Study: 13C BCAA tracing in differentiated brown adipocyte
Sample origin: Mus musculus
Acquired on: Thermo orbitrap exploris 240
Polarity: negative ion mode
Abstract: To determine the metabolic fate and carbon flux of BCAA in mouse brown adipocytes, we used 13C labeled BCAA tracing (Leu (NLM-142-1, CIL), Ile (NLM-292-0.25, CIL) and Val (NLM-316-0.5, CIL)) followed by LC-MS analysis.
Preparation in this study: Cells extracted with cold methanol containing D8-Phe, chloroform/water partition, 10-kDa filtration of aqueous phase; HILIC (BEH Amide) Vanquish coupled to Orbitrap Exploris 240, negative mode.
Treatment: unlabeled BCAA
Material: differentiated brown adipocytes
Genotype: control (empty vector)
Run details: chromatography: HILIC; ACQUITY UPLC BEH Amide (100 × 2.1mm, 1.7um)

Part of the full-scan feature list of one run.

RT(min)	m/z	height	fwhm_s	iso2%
0.31	201.071	9.6e4	6	-
0.36	203.082	9.6e5	3	-
0.53	114.936	1.1e6	1	-
0.53	178.880	5.4e5	1	-
0.53	116.934	4.9e5	1	-
0.53	417.210	3.8e5	2	-
0.53	180.879	2.6e5	1	-
0.53	123.902	2.4e5	1	-
0.53	253.217	2.3e5	4	-
0.53	136.892	1.6e5	3	-
0.53	201.958	9.8e4	3	-
0.53	158.871	9.3e4	6	-
0.53	321.211	8.1e4	1	-
0.54	293.180	1.1e6	1	-
0.54	309.174	1.0e6	1	-
0.54	248.080	8.6e5	2	-
0.54	172.991	8.3e5	1	-
0.54	181.054	6.3e5	2	-
0.54	227.202	5.4e5	4	-
0.54	209.085	5.1e5	1	-
0.54	281.249	4.9e5	3	-
0.54	279.164	4.9e5	1	-
0.54	161.914	4.7e5	4	-
0.54	155.874	4.5e5	1	-
0.54	241.217	4.3e5	4	-
0.54	469.284	3.8e5	2	-
0.54	195.070	3.7e5	1	-
0.54	365.267	3.6e5	6	-
0.54	425.258	3.4e5	2	-
0.54	353.048	3.2e5	2	-
0.54	269.249	3.2e5	4	-
0.54	279.127	2.8e5	3	-
0.54	201.023	2.6e5	3	-
0.54	367.358	2.5e5	2	-
0.54	381.231	2.3e5	1	-
0.54	421.226	1.9e5	1	-
0.54	316.936	1.8e5	1	-
0.54	314.939	1.7e5	3	-
0.54	323.190	1.7e5	2	-
0.54	213.056	1.7e5	1	-
